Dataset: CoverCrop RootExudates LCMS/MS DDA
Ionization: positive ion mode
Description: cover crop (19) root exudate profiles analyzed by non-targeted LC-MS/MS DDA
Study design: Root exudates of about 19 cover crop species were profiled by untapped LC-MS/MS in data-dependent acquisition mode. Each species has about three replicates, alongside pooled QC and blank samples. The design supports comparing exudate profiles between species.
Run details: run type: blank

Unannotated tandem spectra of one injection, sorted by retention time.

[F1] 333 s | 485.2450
123.036 147
123.044 276
140.072 128
181.083 216
195.098 270
196.122 219
209.113 184
253.146 338
267.168 191
295.148 249
313.165 137
353.185 385
353.206 999
425.254 163

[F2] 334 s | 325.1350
111.048 404
112.113 999
121.070 320
121.100 365
123.040 619
130.082 287
132.090 627
137.061 332
163.112 461
208.170 368
226.183 676
237.153 283
243.129 688
253.145 315

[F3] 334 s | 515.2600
112.080 225
181.084 558
207.103 222
209.083 256
311.173 227
325.161 253
341.195 222
369.185 222
383.202 999
384.206 461
427.235 403
427.271 424
452.738 239
454.253 215

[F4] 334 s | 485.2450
112.113 214
181.079 192
181.090 427
183.065 223
195.098 268
201.072 249
237.109 141
295.152 214
295.169 176
353.197 999
354.203 149
367.205 267
423.124 165
427.231 143

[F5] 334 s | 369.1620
123.042 741
123.050 257
137.056 275
139.073 393
181.086 999
181.099 313
183.063 326
197.072 637
197.080 583
197.090 428
223.091 301
237.112 664
255.119 489
295.157 252

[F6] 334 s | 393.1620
121.105 241
123.081 340
209.116 283
217.170 238
249.106 240
249.115 253
287.164 521
305.172 999
305.187 558
335.184 353
336.177 274
336.192 309
375.176 548
375.188 307

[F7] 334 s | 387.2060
114.105 178
121.102 188
123.079 446
139.071 342
139.082 338
183.065 295
197.120 601
208.062 183
217.132 180
255.159 999
269.175 251
327.225 426
330.250 305
347.158 202

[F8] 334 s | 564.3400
139.077 999
149.027 779
164.110 557
207.061 581
207.071 644
208.077 711
229.053 953
237.118 711
265.107 826
382.164 528
422.245 586
437.345 548
501.392 923
505.888 519

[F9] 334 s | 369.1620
114.095 210
123.042 999
137.056 293
139.071 310
181.085 867
181.092 245
183.063 248
195.103 196
197.076 527
237.111 620
255.115 214
255.125 510
295.152 329
311.186 561

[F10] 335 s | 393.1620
135.086 328
188.114 298
237.735 331
271.141 298
276.146 279
287.164 548
294.144 354
305.179 999
306.178 429
331.189 334
333.169 415
335.179 593
376.190 285
393.158 447

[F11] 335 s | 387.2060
123.084 464
139.073 434
183.061 349
197.113 982
197.120 576
208.174 352
255.154 999
256.158 369
266.120 352
269.175 359
327.216 405
328.226 332
330.242 465
387.203 417

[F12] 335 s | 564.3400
107.086 424
112.112 878
121.063 424
207.064 585
220.112 474
229.050 495
293.115 474
328.160 434
348.193 694
430.288 555
457.903 596
500.232 434
546.253 999
547.285 575

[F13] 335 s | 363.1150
139.078 69
149.026 145
157.083 999
157.094 204
189.015 131
247.056 415
247.067 185
248.060 58
275.164 406
281.116 57
305.103 745
306.105 73
317.175 91
345.164 98

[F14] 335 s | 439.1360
99.009 232
114.090 100
149.023 999
157.050 382
189.047 75
189.056 234
195.104 73
207.064 797
209.080 95
247.100 117
265.109 227
267.123 173
277.073 88
351.185 86

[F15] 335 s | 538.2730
538.202 8
538.295 999
538.346 15

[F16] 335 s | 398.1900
137.098 571
139.082 802
149.020 897
149.062 598
167.074 535
183.064 527
253.137 999
255.121 485
267.125 708
311.183 826
316.217 456
317.151 711
317.188 456
380.221 503

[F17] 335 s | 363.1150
99.010 133
149.023 364
149.029 127
157.052 102
157.084 999
165.101 93
189.017 131
207.063 90
247.058 624
275.162 334
275.174 154
305.101 909
317.174 84
345.172 137

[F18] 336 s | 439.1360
99.007 191
114.092 136
149.024 999
157.044 114
157.051 392
189.057 348
207.066 962
208.070 106
209.080 187
247.095 146
265.120 113
267.127 204
325.165 118
381.195 95

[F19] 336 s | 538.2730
538.213 7
538.296 999
538.351 8

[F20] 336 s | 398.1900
101.065 296
112.112 532
138.072 412
149.023 999
181.080 294
195.106 431
251.110 431
255.130 306
299.138 350
311.182 507
317.154 583
335.175 366
380.222 362
398.184 390

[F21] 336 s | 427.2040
123.042 621
137.055 283
181.083 819
183.062 250
195.100 388
197.077 338
223.092 154
237.115 186
255.126 394
255.162 167
269.143 152
295.151 999
309.170 138
369.221 243

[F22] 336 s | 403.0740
149.023 999
157.049 139
171.002 118
171.011 135
179.031 142
207.065 923
207.079 132
208.072 54
229.047 930
230.053 104
255.088 222

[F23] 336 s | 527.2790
89.060 448
133.085 999
144.079 416
177.123 339
207.067 479
208.074 371
221.138 300
237.107 321
263.094 325
265.106 470
287.121 366
439.270 371
446.704 511
471.780 375

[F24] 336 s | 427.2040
123.047 218
137.059 172
152.128 240
181.083 889
183.064 240
195.103 208
197.078 279
223.094 262
236.134 153
237.109 324
251.125 162
255.121 262
295.153 999
427.200 489

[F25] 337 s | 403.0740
99.009 45
149.024 999
157.052 67
171.007 226
179.032 169
207.065 884
208.069 66
229.047 834
230.047 52
230.057 43
255.088 81

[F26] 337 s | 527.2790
89.067 437
133.087 742
133.104 431
144.074 999
149.030 407
207.065 676
232.127 515
251.101 467
265.109 766
267.116 467
363.094 436
395.203 754
439.261 479
454.238 461

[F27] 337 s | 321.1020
93.074 169
107.056 285
126.078 282
173.135 191
178.132 188
188.113 197
211.152 179
233.112 397
233.125 344
239.100 211
240.117 194
248.209 229
256.159 207
261.114 999

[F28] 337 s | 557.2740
153.098 669
237.118 479
239.139 694
253.144 719
276.149 459
295.157 454
325.152 553
394.281 528
405.307 504
425.237 892
425.294 669
497.274 999
500.139 611
541.144 454

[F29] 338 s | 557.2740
153.060 578
181.089 754
195.099 588
240.139 568
253.111 558
269.144 578
309.176 747
311.150 761
411.246 760
454.143 638
465.210 568
466.338 568
497.282 999
540.241 846

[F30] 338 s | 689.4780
163.092 391
207.069 412
265.110 761
300.099 518
347.147 391
370.092 402
389.324 402
444.239 402
518.298 571
548.244 635
600.903 391
607.102 761
631.268 433
689.476 999

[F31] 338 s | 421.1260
112.112 304
123.081 95
149.024 999
189.054 711
192.184 139
207.064 738
235.094 155
247.097 442
265.114 164
277.071 657
333.215 218
363.137 96
363.185 205
403.219 112

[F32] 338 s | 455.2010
195.105 241
197.076 312
209.081 434
223.098 292
251.130 358
253.148 280
265.109 337
265.142 440
267.124 551
309.164 229
309.179 405
323.181 287
367.199 286
367.214 999

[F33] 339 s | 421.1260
112.115 213
149.024 999
150.029 126
189.053 548
189.061 204
191.079 120
207.065 644
207.077 127
207.102 113
247.097 420
277.072 702
289.126 129
333.200 198
347.156 118

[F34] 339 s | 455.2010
112.112 333
139.124 235
181.081 259
195.101 250
209.077 248
251.128 548
269.133 316
297.134 240
309.169 398
323.144 388
367.206 999
367.244 266
381.191 277
438.238 277

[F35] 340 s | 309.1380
95.087 138
123.078 260
135.082 168
136.085 285
161.094 194
177.091 167
181.084 176
193.111 227
205.085 153
221.126 173
237.118 250
251.124 999
251.137 259
251.167 186

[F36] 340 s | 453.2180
112.111 999
123.081 759
193.082 533
223.094 539
251.131 579
255.128 519
280.824 586
295.149 593
321.175 712
339.176 533
349.282 959
365.197 989
395.237 584
435.288 579

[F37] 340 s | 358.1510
125.069 47
142.118 69
149.025 73
150.090 46
171.104 55
240.063 69
258.094 142
276.105 999
276.127 68
277.095 97
277.109 134
298.239 155
299.133 59
323.140 98

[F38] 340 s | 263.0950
105.077 117
119.091 77
122.077 85
123.081 194
125.021 147
128.066 84
145.104 77
149.024 143
159.117 113
161.094 239
201.120 69
205.085 999
205.097 213
207.070 68

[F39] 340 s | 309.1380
100.091 171
107.092 269
112.113 174
122.076 145
123.050 472
123.080 174
123.088 285
165.098 223
181.089 318
205.129 151
248.189 188
251.117 212
251.128 999
263.159 209

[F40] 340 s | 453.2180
112.112 592
195.101 716
199.105 436
215.127 522
223.094 588
251.126 545
281.137 910
295.148 422
309.168 446
339.180 507
351.213 503
365.201 999
395.210 630
435.223 592

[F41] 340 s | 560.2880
560.307 999
560.385 6

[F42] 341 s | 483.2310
99.054 501
112.113 999
114.092 338
237.109 393
239.094 364
251.127 413
295.158 363
311.183 326
351.176 855
365.202 326
423.239 685
425.257 647
465.231 575
483.225 399

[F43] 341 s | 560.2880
429.250 999

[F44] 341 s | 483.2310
193.088 398
195.103 579
207.068 519
237.109 510
248.145 425
268.214 466
293.138 515
351.178 999
365.190 480
366.196 481
395.204 488
423.238 501
425.217 400
425.250 573

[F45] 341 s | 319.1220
119.088 286
135.082 220
164.109 481
188.045 209
189.129 239
219.144 285
219.152 383
231.137 724
232.150 338
237.164 774
261.110 999
273.143 409
273.157 415
302.235 202

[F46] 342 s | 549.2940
89.064 380
97.065 492
112.113 470
149.023 447
149.035 999
152.114 417
166.093 529
265.116 559
298.092 402
303.140 462
425.265 656
527.347 663
532.243 410
532.336 630

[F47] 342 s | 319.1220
144.097 180
149.027 149
178.122 187
192.135 141
219.153 204
231.139 999
237.161 425
261.107 370
261.119 591
262.111 183
273.139 227
273.152 440
301.128 265
301.150 161

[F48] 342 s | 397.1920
112.111 535
123.087 484
157.050 490
207.077 624
209.082 964
210.079 452
251.123 999
251.138 872
255.134 527
265.136 690
309.170 579
314.158 465
316.160 547
339.160 579

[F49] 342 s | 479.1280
207.066 152
265.107 999
266.111 109
375.105 41

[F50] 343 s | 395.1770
112.114 999
121.073 511
123.078 398
169.122 453
193.087 534
211.090 471
235.109 430
237.106 367
270.116 494
307.190 455
333.205 545
337.167 522
337.207 889
377.197 700

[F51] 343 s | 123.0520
67.053 115
67.059 426
77.033 93
77.039 195
79.054 475
83.054 155
90.050 222
91.057 730
95.046 111
105.067 124
107.041 151
107.050 999
108.054 417
108.061 505

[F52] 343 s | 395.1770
112.119 711
137.095 684
163.080 584
193.084 778
209.083 882
223.097 590
237.149 758
315.203 584
333.204 999
335.165 970
336.185 577
337.158 579
337.199 711
377.192 656

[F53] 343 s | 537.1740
149.021 186
149.030 164
207.067 344
207.077 68
208.074 60
265.073 46
265.109 999
266.117 130
273.100 100
273.111 51
287.083 58
291.177 95
313.131 65
479.157 71

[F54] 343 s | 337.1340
109.064 338
119.084 362
121.104 625
123.078 850
123.085 999
140.146 429
182.159 552
224.125 334
237.079 818
238.128 350
255.092 491
273.155 307
279.162 547
319.146 322

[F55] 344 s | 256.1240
79.010 178
81.069 192
83.086 215
95.085 218
98.025 999
111.049 281
112.973 300
116.034 656
116.041 828
128.107 211
129.019 174
152.058 211
170.110 233
256.123 181

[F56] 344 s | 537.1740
149.024 240
157.087 59
207.066 584
208.070 82
262.157 71
265.107 999
266.117 117
273.085 64
273.093 178
273.106 99
313.127 124
323.165 63
331.139 81
479.151 147

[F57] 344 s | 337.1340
99.048 288
109.110 298
123.040 292
123.082 999
129.054 225
153.058 233
169.105 361
207.064 292
237.083 209
248.143 219
249.109 294
255.087 209
277.152 227
279.164 338

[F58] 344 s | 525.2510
207.063 54
212.159 51
251.130 70
267.127 67
275.180 63
339.175 63
351.184 49
377.219 81
391.229 70
394.193 65
423.274 63
466.253 53
467.238 94
525.255 999

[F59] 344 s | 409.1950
89.060 280
123.044 293
151.077 225
223.095 448
223.109 251
237.111 999
274.093 426
277.142 970
295.155 797
337.164 986
351.177 563
351.195 248
391.196 226
391.216 436

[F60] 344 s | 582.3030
582.255 13
582.322 999
582.382 6
